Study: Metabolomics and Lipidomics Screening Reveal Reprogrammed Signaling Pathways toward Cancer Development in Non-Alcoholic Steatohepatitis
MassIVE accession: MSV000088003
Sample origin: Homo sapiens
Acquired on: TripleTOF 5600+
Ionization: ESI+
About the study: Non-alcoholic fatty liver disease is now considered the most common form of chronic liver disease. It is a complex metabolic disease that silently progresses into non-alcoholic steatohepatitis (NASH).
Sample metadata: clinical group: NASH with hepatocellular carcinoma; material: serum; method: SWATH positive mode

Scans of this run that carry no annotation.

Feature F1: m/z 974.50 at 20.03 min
298.344 38 | 336.688 38 | 503.320 44 | 547.251 38 | 562.332 60
696.384 40 | 951.536 54 | 952.707 64 | 953.490 57 | 954.596 43
957.602 46 | 958.218 43 | 958.436 39 | 962.042 71 | 962.199 43
963.490 86 | 964.553 54 | 967.695 47 | 968.113 43 | 968.564 100
969.502 43 | 969.621 64

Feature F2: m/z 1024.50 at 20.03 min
546.348 29 | 547.322 39 | 562.329 60 | 955.094 41 | 978.966 38
1001.122 50 | 1001.573 83 | 1002.177 100 | 1002.472 61 | 1002.658 50
1003.446 33 | 1004.592 39 | 1006.593 31 | 1006.911 39 | 1007.619 61
1008.620 33 | 1010.714 44 | 1012.535 44 | 1013.626 50 | 1016.543 51
1017.573 33 | 1018.592 67

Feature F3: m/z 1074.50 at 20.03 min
546.336 31 | 944.204 38 | 1050.719 38 | 1052.626 100 | 1053.644 33
1053.937 75 | 1054.771 48 | 1056.318 38 | 1058.315 38 | 1058.642 86
1061.442 54 | 1062.640 43 | 1062.786 81 | 1063.707 54 | 1064.923 49
1065.651 44 | 1065.937 49 | 1066.767 76 | 1067.623 84 | 1069.684 44
1070.756 27 | 1071.686 60

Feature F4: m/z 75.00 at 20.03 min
53.003 17 | 56.051 5 | 58.029 4 | 58.871 4 | 59.050 100
60.047 5 | 60.081 2 | 61.033 11 | 65.038 4 | 69.045 27
70.065 5 | 72.043 3 | 72.080 4 | 73.065 2

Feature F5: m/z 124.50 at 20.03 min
55.056 12 | 58.065 73 | 59.049 55 | 59.074 24 | 65.040 53
67.052 14 | 72.082 22 | 73.064 32 | 77.039 19 | 91.055 14
93.035 11 | 93.059 14 | 100.076 9 | 103.060 12 | 108.077 11
114.091 15 | 115.054 11 | 118.086 100 | 119.087 20 | 121.031 34
122.033 9 | 122.097 22

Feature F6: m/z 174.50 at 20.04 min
57.070 14 | 59.050 10 | 73.065 19 | 93.069 11 | 95.087 10
102.092 11 | 105.070 14 | 117.063 10 | 121.029 12 | 129.068 10
135.045 28 | 135.102 20 | 146.066 11 | 149.025 70 | 150.027 17
157.093 10 | 158.095 12 | 158.155 100 | 159.160 15 | 162.111 15
163.042 11 | 170.097 12

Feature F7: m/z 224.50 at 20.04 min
57.071 13 | 91.054 14 | 93.070 14 | 95.083 11 | 119.086 12
121.103 10 | 129.069 16 | 133.096 10 | 135.119 10 | 145.100 19
149.024 100 | 150.025 12 | 159.066 23 | 173.084 15 | 177.128 18
204.134 12 | 205.159 99 | 206.163 19 | 207.167 17 | 217.111 14
219.176 15 | 220.183 35

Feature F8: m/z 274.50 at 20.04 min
57.069 4 | 74.095 2 | 121.028 3 | 149.022 100 | 150.025 15
201.044 3 | 205.086 7 | 255.170 2 | 256.297 7 | 270.281 3

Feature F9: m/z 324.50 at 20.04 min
96.949 13 | 112.894 18 | 124.982 16 | 147.080 26 | 197.927 100
211.202 22 | 281.247 27 | 282.250 12 | 285.241 47 | 286.248 15
289.217 13 | 293.872 20 | 299.258 19 | 300.352 28 | 301.140 38
301.263 11 | 303.250 14 | 304.301 48 | 317.114 44 | 317.247 16
321.242 33 | 321.901 21

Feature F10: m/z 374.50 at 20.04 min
96.950 27 | 124.981 28 | 149.024 72 | 153.012 18 | 197.927 26
199.926 100 | 201.924 33 | 227.128 20 | 267.000 14 | 295.868 19
319.266 22 | 323.900 36 | 331.267 28 | 347.262 14 | 349.275 20
351.201 13 | 351.933 55 | 353.930 19 | 355.075 17 | 355.240 16
363.271 15 | 371.303 19

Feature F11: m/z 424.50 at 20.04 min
161.133 46 | 185.119 49 | 271.156 56 | 373.304 53 | 375.311 50
377.331 53 | 387.326 46 | 389.336 88 | 391.283 44 | 393.309 44
397.296 55 | 403.374 43 | 406.271 67 | 407.342 51 | 408.292 51
409.284 56 | 409.315 44 | 413.345 81 | 414.343 55 | 417.318 47
419.318 100 | 421.341 43

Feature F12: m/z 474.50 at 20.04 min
294.317 28 | 341.018 44 | 411.326 19 | 413.335 23 | 427.319 21
429.089 36 | 429.331 40 | 431.348 31 | 441.319 31 | 445.120 43
445.328 53 | 447.120 21 | 447.343 48 | 449.360 42 | 450.367 23
451.352 20 | 459.335 32 | 463.337 69 | 464.336 27 | 465.354 39
466.329 100 | 467.336 61

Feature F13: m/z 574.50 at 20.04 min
184.074 38 | 279.233 27 | 415.254 21 | 473.324 34 | 479.398 22
496.424 29 | 550.393 100 | 550.635 41 | 551.393 87 | 552.397 38
557.460 28 | 559.474 83 | 560.476 40 | 561.385 38 | 561.488 28
562.329 61 | 563.332 43 | 567.343 68 | 569.321 24 | 569.436 31
571.349 23 | 572.368 31

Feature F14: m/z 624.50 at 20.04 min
184.072 26 | 355.072 82 | 356.074 29 | 459.285 29 | 600.468 64
601.465 43 | 602.475 24 | 603.419 35 | 606.395 21 | 610.181 100
611.188 74 | 611.360 40 | 612.187 61 | 613.186 21 | 614.467 26
615.440 61 | 616.448 35 | 617.450 72 | 619.479 44 | 620.482 24
621.400 69 | 622.407 24

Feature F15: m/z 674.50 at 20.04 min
184.075 100 | 185.077 7 | 429.091 9 | 503.308 9 | 651.429 10
653.437 17 | 654.464 7 | 655.385 10 | 656.388 8 | 656.497 24
657.503 9 | 658.512 7 | 659.412 7 | 661.415 14 | 663.429 9
664.454 8 | 665.425 42 | 666.445 15 | 667.433 15 | 668.079 11
668.432 7 | 669.073 6

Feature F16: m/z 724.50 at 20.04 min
184.073 39 | 654.426 16 | 700.397 10 | 701.416 13 | 701.555 32
702.396 9 | 702.538 24 | 703.542 14 | 704.421 12 | 705.470 12
709.447 81 | 710.467 22 | 711.393 9 | 711.454 10 | 711.534 13
713.492 100 | 714.512 43 | 715.508 18 | 716.510 24 | 717.544 32
719.282 9 | 722.512 17

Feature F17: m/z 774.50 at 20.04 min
184.072 44 | 713.497 25 | 753.479 100 | 754.470 24 | 755.493 35
756.484 40 | 757.433 25 | 758.226 51 | 758.562 42 | 759.224 27
760.232 23 | 760.515 38 | 761.218 25 | 761.549 25 | 762.500 40
766.518 28 | 767.498 57 | 768.430 23 | 768.573 21 | 769.360 28
769.489 26 | 771.496 21

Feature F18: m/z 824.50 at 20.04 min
184.074 58 | 550.509 37 | 800.563 38 | 801.408 29 | 801.492 29
801.574 32 | 802.593 60 | 803.623 43 | 804.579 68 | 805.559 35
809.517 43 | 810.554 55 | 811.540 65 | 812.538 48 | 813.481 26
815.634 83 | 816.639 34 | 817.637 54 | 818.596 29 | 820.609 100
821.606 65 | 822.588 26

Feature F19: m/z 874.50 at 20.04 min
542.248 33 | 600.507 31 | 602.480 27 | 627.540 45 | 852.523 35
854.472 27 | 854.584 50 | 855.554 53 | 855.597 33 | 857.536 33
859.528 31 | 862.594 37 | 863.307 27 | 864.616 100 | 865.567 30
865.628 59 | 866.554 59 | 868.520 35 | 869.546 48 | 871.581 40
872.537 36 | 874.491 52

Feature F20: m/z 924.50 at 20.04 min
627.542 42 | 628.535 24 | 750.341 26 | 754.361 18 | 772.295 19
887.592 20 | 902.528 23 | 903.523 32 | 905.529 19 | 906.249 23
906.676 62 | 907.284 41 | 907.661 29 | 908.649 100 | 909.255 19
909.573 22 | 910.631 21 | 915.567 20 | 920.498 22 | 920.630 26
921.465 22 | 922.688 23

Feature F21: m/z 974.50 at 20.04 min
529.232 56 | 676.422 61 | 918.177 53 | 935.608 59 | 951.469 75
956.038 54 | 956.532 64 | 957.571 45 | 958.177 57 | 958.384 66
960.116 55 | 960.514 48 | 961.576 87 | 962.538 100 | 964.087 69
964.623 57 | 965.043 54 | 965.563 46 | 966.693 64 | 967.679 46
969.526 79 | 970.511 52

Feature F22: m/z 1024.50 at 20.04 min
546.327 71 | 562.332 53 | 960.211 62 | 1000.652 56 | 1001.701 67
1002.575 56 | 1002.637 60 | 1002.927 85 | 1003.264 56 | 1006.584 57
1007.533 56 | 1008.869 56 | 1010.525 64 | 1010.779 64 | 1011.690 64
1012.149 42 | 1012.592 78 | 1014.622 57 | 1015.573 43 | 1016.863 43
1017.559 67 | 1022.352 100

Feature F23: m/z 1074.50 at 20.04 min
547.278 61 | 713.500 50 | 714.519 59 | 1050.699 57 | 1051.636 57
1052.685 61 | 1053.673 50 | 1054.341 71 | 1055.580 54 | 1058.665 50
1060.726 65 | 1062.810 43 | 1064.625 82 | 1067.511 43 | 1067.631 43
1068.365 64 | 1068.577 58 | 1068.655 50 | 1068.747 50 | 1069.657 100
1070.596 57 | 1071.655 43

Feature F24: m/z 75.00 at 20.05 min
50.015 2 | 51.022 4 | 53.003 13 | 53.039 6 | 55.055 2
56.050 3 | 59.050 100 | 60.052 8 | 60.083 4 | 61.032 11
65.037 4 | 67.055 6 | 69.047 19 | 70.066 5 | 72.043 2
72.082 4

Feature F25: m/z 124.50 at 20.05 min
58.066 49 | 59.050 86 | 59.073 19 | 65.039 58 | 72.083 26
73.065 36 | 77.039 16 | 79.053 13 | 91.053 12 | 93.032 10
106.066 12 | 107.075 16 | 108.082 18 | 109.012 13 | 114.092 17
117.094 9 | 118.087 100 | 119.087 12 | 120.085 13 | 121.029 44
121.091 21 | 122.096 18

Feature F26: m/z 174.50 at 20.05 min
57.071 9 | 65.039 10 | 73.067 16 | 79.055 14 | 81.070 11
102.091 10 | 107.048 12 | 119.089 10 | 121.029 10 | 133.067 11
135.046 22 | 135.102 19 | 149.024 64 | 156.081 12 | 157.085 9
158.096 12 | 158.155 100 | 159.156 14 | 162.112 20 | 163.043 10
163.124 9 | 170.096 11

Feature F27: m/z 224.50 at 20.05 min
55.054 10 | 57.068 10 | 77.038 10 | 95.084 14 | 119.083 10
121.101 10 | 129.068 16 | 131.083 10 | 141.000 17 | 145.100 16
149.022 100 | 159.064 29 | 173.078 10 | 177.054 13 | 205.156 89
206.160 22 | 207.164 14 | 214.095 13 | 217.106 21 | 219.174 15
220.180 27 | 221.182 10

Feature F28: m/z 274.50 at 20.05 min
57.068 3 | 74.095 2 | 121.028 3 | 149.023 100 | 150.026 20
205.087 7 | 256.300 6 | 270.277 2

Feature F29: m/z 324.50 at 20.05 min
96.948 14 | 112.895 26 | 121.100 15 | 124.981 16 | 147.080 27
197.133 22 | 197.928 100 | 211.208 16 | 281.247 34 | 285.239 55
293.869 19 | 299.257 20 | 300.353 24 | 301.140 35 | 303.252 29
304.299 28 | 307.239 20 | 309.181 16 | 312.342 16 | 317.116 35
321.240 33 | 321.902 33

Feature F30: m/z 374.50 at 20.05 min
96.950 24 | 124.983 23 | 129.055 18 | 149.026 72 | 153.014 27
197.930 17 | 199.926 100 | 201.922 40 | 227.128 22 | 259.184 20
267.003 15 | 295.873 18 | 323.905 28 | 331.264 35 | 332.271 16
343.261 24 | 349.275 22 | 351.932 53 | 353.927 22 | 354.286 16
358.370 21 | 371.306 17

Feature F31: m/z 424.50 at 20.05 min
149.023 48 | 223.170 47 | 271.156 52 | 331.270 48 | 355.268 49
371.298 49 | 373.277 75 | 375.302 59 | 385.312 60 | 389.337 63
397.305 77 | 402.313 47 | 405.333 93 | 406.274 62 | 407.285 47
409.294 98 | 411.323 49 | 413.270 54 | 413.344 100 | 414.341 64
419.310 63 | 421.327 59

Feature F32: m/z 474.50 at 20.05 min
294.316 32 | 341.018 47 | 401.342 22 | 413.339 30 | 427.316 21
429.086 22 | 429.335 49 | 431.348 34 | 435.347 20 | 445.118 46
445.330 51 | 446.120 21 | 447.346 55 | 448.336 31 | 449.362 42
450.367 22 | 459.333 30 | 461.329 24 | 463.339 63 | 465.355 47
466.331 100 | 467.335 75

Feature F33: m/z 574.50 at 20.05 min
184.071 31 | 279.230 32 | 479.387 28 | 496.417 43 | 517.346 23
550.383 100 | 550.623 46 | 551.385 93 | 552.394 44 | 556.438 20
557.428 35 | 559.466 72 | 560.470 39 | 561.387 27 | 561.483 25
562.324 52 | 563.320 34 | 567.323 62 | 568.341 26 | 569.325 35
569.423 19 | 570.437 28

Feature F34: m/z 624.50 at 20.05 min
133.085 23 | 355.070 65 | 356.071 28 | 415.258 21 | 459.280 27
600.467 48 | 601.460 46 | 603.423 30 | 605.348 28 | 609.450 25
610.180 100 | 611.182 73 | 611.354 34 | 612.181 52 | 613.420 25
614.439 21 | 615.441 66 | 616.435 29 | 617.444 48 | 619.487 32
621.401 89 | 622.391 42

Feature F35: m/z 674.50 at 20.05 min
184.072 100 | 185.075 7 | 429.086 8 | 503.306 7 | 653.431 14
654.433 7 | 655.379 7 | 656.385 7 | 656.486 16 | 657.474 8
658.512 5 | 659.383 7 | 661.404 9 | 663.440 10 | 665.423 42
666.432 23 | 667.422 10 | 668.073 16 | 669.072 7 | 670.465 8
671.482 6 | 672.487 5

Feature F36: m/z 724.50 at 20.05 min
184.072 55 | 654.417 22 | 668.071 13 | 700.500 12 | 701.552 39
702.394 12 | 702.538 21 | 703.553 14 | 706.535 16 | 708.465 14
709.449 71 | 710.448 51 | 711.448 15 | 713.497 100 | 714.500 36
715.501 25 | 716.524 18 | 717.529 23 | 718.370 14 | 718.550 14
719.482 19 | 720.490 18

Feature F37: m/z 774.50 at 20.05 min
184.070 48 | 621.254 21 | 713.497 32 | 743.540 28 | 751.455 31
752.490 20 | 753.477 100 | 754.491 40 | 756.372 20 | 758.210 67
758.548 26 | 759.222 44 | 760.241 31 | 760.540 55 | 761.338 28
761.517 21 | 762.220 25 | 763.540 24 | 765.456 21 | 766.537 32
767.487 31 | 771.420 24

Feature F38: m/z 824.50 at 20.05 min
184.072 54 | 550.518 26 | 566.528 33 | 800.566 25 | 801.422 28
802.585 44 | 803.623 48 | 804.015 27 | 804.581 36 | 809.500 30
810.547 51 | 812.499 33 | 813.568 33 | 814.557 43 | 814.635 26
815.631 66 | 816.581 43 | 817.443 26 | 817.647 51 | 818.632 27
820.602 100 | 821.612 52

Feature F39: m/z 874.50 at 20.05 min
599.518 60 | 650.508 38 | 678.390 36 | 853.569 46 | 855.527 37
855.591 38 | 856.522 44 | 857.591 64 | 858.512 61 | 858.749 33
859.316 40 | 859.553 40 | 860.522 35 | 861.620 35 | 864.641 77
865.045 44 | 865.480 65 | 865.640 83 | 867.485 37 | 869.549 100
870.092 37 | 871.601 52

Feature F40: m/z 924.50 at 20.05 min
548.348 25 | 627.533 70 | 628.534 33 | 692.388 32 | 824.319 31
872.227 25 | 901.598 33 | 905.609 27 | 906.671 100 | 907.257 41
907.633 44 | 907.692 36 | 908.648 62 | 909.540 49 | 911.564 29
913.626 25 | 915.565 25 | 916.509 27 | 921.532 25 | 922.010 85
922.220 25 | 922.486 49

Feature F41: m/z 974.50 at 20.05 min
501.319 29 | 546.323 38 | 676.411 45 | 680.398 38 | 902.167 38
951.650 40 | 952.678 88 | 953.607 39 | 956.183 34 | 956.601 45
957.650 34 | 958.139 40 | 958.471 28 | 959.088 28 | 959.617 34
960.149 37 | 961.504 43 | 962.533 100 | 962.993 28 | 963.545 28
965.589 28 | 966.564 28

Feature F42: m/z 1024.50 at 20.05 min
542.259 33 | 545.323 31 | 546.341 46 | 548.350 48 | 562.323 45
563.205 52 | 713.523 32 | 956.151 34 | 1000.857 32 | 1001.679 58
1002.530 55 | 1004.530 55 | 1007.507 37 | 1008.547 65 | 1010.721 45
1011.688 100 | 1017.622 70 | 1017.837 35 | 1020.113 38 | 1020.600 38
1021.517 85 | 1021.608 45

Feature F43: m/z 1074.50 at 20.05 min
713.507 48 | 942.176 65 | 1055.273 54 | 1055.747 61 | 1056.630 47
1057.668 100 | 1058.055 81 | 1059.585 54 | 1059.768 93 | 1061.107 46
1061.480 54 | 1065.456 69 | 1065.624 54 | 1066.643 54 | 1066.905 46
1067.661 82 | 1068.291 54 | 1068.653 58 | 1071.744 62 | 1072.453 62
1072.684 47 | 1072.768 46

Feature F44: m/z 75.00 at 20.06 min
50.016 6 | 51.022 7 | 53.002 22 | 53.038 2 | 54.005 4
56.049 3 | 57.033 3 | 58.029 9 | 58.067 2 | 59.049 100
60.050 11 | 60.080 4 | 61.031 14 | 61.050 2 | 62.930 3
65.037 9 | 69.044 7 | 70.065 7 | 72.040 5 | 73.065 2

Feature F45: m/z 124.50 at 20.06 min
55.056 12 | 58.066 65 | 59.049 49 | 59.073 20 | 65.039 51
70.066 15 | 72.080 25 | 73.064 52 | 77.038 12 | 89.059 13
91.054 11 | 92.050 10 | 93.058 13 | 100.074 14 | 107.073 20
108.082 17 | 118.086 100 | 119.090 13 | 120.082 14 | 121.028 39
121.091 10 | 122.095 18

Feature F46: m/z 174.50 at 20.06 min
73.064 20 | 91.054 11 | 93.067 11 | 102.089 14 | 107.048 12
135.042 21 | 135.102 20 | 149.022 46 | 149.114 11 | 150.026 16
151.106 11 | 153.127 11 | 157.089 12 | 158.097 16 | 158.153 100
159.157 11 | 161.093 11 | 162.112 12 | 163.039 12 | 163.119 13
169.091 11 | 171.103 13

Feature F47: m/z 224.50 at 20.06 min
93.070 11 | 107.085 10 | 121.027 16 | 129.069 12 | 135.116 17
145.099 13 | 147.113 13 | 149.022 100 | 155.071 11 | 159.064 26
177.054 15 | 177.126 16 | 202.082 12 | 203.138 14 | 205.158 89
206.160 15 | 207.164 20 | 209.152 19 | 217.105 22 | 219.174 14
220.180 41 | 222.113 12

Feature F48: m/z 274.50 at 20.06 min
57.071 3 | 121.029 3 | 149.024 100 | 150.027 10 | 205.086 7
256.303 5

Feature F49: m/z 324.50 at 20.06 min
96.951 15 | 112.896 12 | 124.982 16 | 147.083 28 | 153.014 11
197.929 100 | 211.208 16 | 281.248 38 | 282.255 16 | 285.241 32
293.873 18 | 299.259 17 | 300.354 19 | 301.143 16 | 303.253 12
304.300 35 | 307.236 11 | 313.242 13 | 317.115 24 | 320.293 11
321.237 19 | 321.908 18

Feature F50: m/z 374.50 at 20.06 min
96.951 34 | 112.896 13 | 124.983 25 | 129.055 11 | 147.071 11
149.022 50 | 153.013 17 | 167.035 14 | 197.927 19 | 199.924 100
201.920 40 | 295.870 24 | 319.265 11 | 323.900 32 | 331.265 25
333.274 13 | 349.274 15 | 351.931 57 | 353.927 13 | 355.071 15
355.271 14 | 365.193 12

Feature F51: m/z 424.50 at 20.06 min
185.120 67 | 223.170 66 | 271.152 54 | 327.269 77 | 331.265 50
355.262 54 | 371.294 77 | 373.278 91 | 375.312 58 | 389.342 72
391.282 59 | 401.320 100 | 405.341 69 | 406.272 78 | 409.319 60
411.329 70 | 413.267 79 | 413.340 97 | 414.352 63 | 415.277 54
419.312 71 | 421.322 96

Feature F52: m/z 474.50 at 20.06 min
294.313 37 | 341.017 61 | 411.323 23 | 413.339 24 | 427.318 27
429.090 42 | 429.334 51 | 431.350 48 | 435.330 23 | 441.320 28
445.119 53 | 445.327 41 | 447.345 57 | 448.341 25 | 449.358 46
450.356 24 | 458.347 21 | 461.316 29 | 463.333 45 | 465.354 41
466.328 100 | 467.327 62

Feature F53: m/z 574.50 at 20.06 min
133.085 23 | 184.073 28 | 279.232 42 | 479.398 24 | 496.423 38
533.375 23 | 550.385 100 | 550.626 44 | 551.384 81 | 552.392 43
553.405 23 | 557.444 42 | 559.475 73 | 560.477 29 | 561.367 53
561.486 46 | 562.332 60 | 563.332 37 | 565.387 24 | 567.337 58
569.432 33 | 572.359 25

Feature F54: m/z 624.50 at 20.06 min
133.086 25 | 355.070 65 | 356.074 24 | 459.285 26 | 600.472 64
601.480 40 | 605.425 23 | 607.368 27 | 610.184 100 | 611.190 66
611.355 42 | 612.187 66 | 613.184 27 | 613.425 28 | 614.467 23
615.446 64 | 616.450 28 | 617.452 54 | 618.444 27 | 619.473 48
621.397 84 | 622.406 25

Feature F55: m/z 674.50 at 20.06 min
184.075 100 | 429.091 8 | 503.306 7 | 516.050 6 | 653.430 11
654.419 8 | 655.383 12 | 656.487 11 | 657.496 11 | 658.499 7
659.396 6 | 661.409 10 | 662.408 6 | 663.430 12 | 664.441 8
665.424 52 | 666.435 25 | 667.439 13 | 668.076 27 | 669.078 11
672.485 9 | 674.490 8

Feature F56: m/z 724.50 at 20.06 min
184.076 64 | 654.422 31 | 655.431 14 | 668.057 14 | 699.494 16
700.411 13 | 701.563 33 | 702.548 50 | 708.480 16 | 709.445 88
710.463 38 | 711.482 29 | 713.502 100 | 714.510 42 | 715.511 21
717.428 16 | 717.569 27 | 718.475 16 | 718.550 13 | 719.521 16
722.506 23 | 724.499 22

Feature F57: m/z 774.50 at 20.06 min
184.071 58 | 281.051 27 | 751.477 25 | 752.458 55 | 752.555 30
753.466 100 | 754.430 22 | 754.483 38 | 755.476 39 | 756.525 30
757.537 31 | 758.224 79 | 758.484 32 | 759.214 78 | 760.562 71
762.468 26 | 764.210 23 | 767.511 60 | 768.495 44 | 769.481 41
770.483 34 | 771.491 23

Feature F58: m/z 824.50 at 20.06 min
184.071 44 | 800.530 22 | 801.480 23 | 802.581 26 | 803.576 61
804.575 48 | 805.564 28 | 807.384 18 | 808.539 23 | 809.493 23
810.512 44 | 811.519 33 | 812.497 28 | 814.560 23 | 815.627 44
816.637 36 | 817.626 39 | 818.646 30 | 819.567 24 | 820.596 100
821.605 37 | 822.594 26

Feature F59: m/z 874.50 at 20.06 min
599.493 76 | 600.498 56 | 603.526 54 | 627.534 38 | 715.426 39
851.570 35 | 854.564 89 | 856.476 37 | 859.500 62 | 859.555 43
860.500 48 | 860.576 46 | 862.509 57 | 862.624 55 | 864.546 53
864.626 61 | 865.621 100 | 866.536 45 | 867.611 43 | 868.472 48
868.655 39 | 869.554 41

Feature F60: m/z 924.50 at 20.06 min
627.545 40 | 713.492 31 | 854.276 34 | 900.581 23 | 901.518 30
902.547 27 | 903.506 25 | 906.678 100 | 907.235 43 | 907.666 65
908.249 26 | 908.663 46 | 909.529 24 | 909.656 38 | 910.538 45
911.593 44 | 912.648 34 | 914.550 22 | 917.573 43 | 919.560 37
922.010 41 | 922.670 28

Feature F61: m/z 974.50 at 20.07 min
298.342 46 | 546.325 47 | 692.382 41 | 696.384 43 | 898.198 42
951.563 81 | 951.627 57 | 952.588 79 | 953.431 60 | 953.612 81
955.597 57 | 956.190 43 | 956.535 65 | 956.622 48 | 957.577 100
958.610 48 | 963.509 62 | 964.571 48 | 965.594 43 | 966.685 77
967.495 43 | 968.656 67

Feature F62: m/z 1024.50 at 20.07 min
548.355 43 | 713.497 62 | 926.210 44 | 928.213 67 | 946.234 45
1000.573 73 | 1001.120 73 | 1001.578 100 | 1002.616 58 | 1004.620 58
1008.576 46 | 1008.994 54 | 1013.408 61 | 1013.538 46 | 1013.837 61
1014.483 54 | 1016.600 47 | 1018.683 78 | 1019.081 47 | 1019.671 46
1020.618 85 | 1021.627 69

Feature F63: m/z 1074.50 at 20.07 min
562.317 57 | 609.253 43 | 1051.587 63 | 1052.866 63 | 1055.714 43
1055.842 71 | 1058.262 49 | 1058.441 71 | 1058.818 56 | 1060.719 50
1060.946 49 | 1061.255 57 | 1061.614 50 | 1062.557 85 | 1063.691 57
1063.948 64 | 1067.665 68 | 1068.683 50 | 1069.641 79 | 1071.778 43
1072.024 64 | 1072.670 100
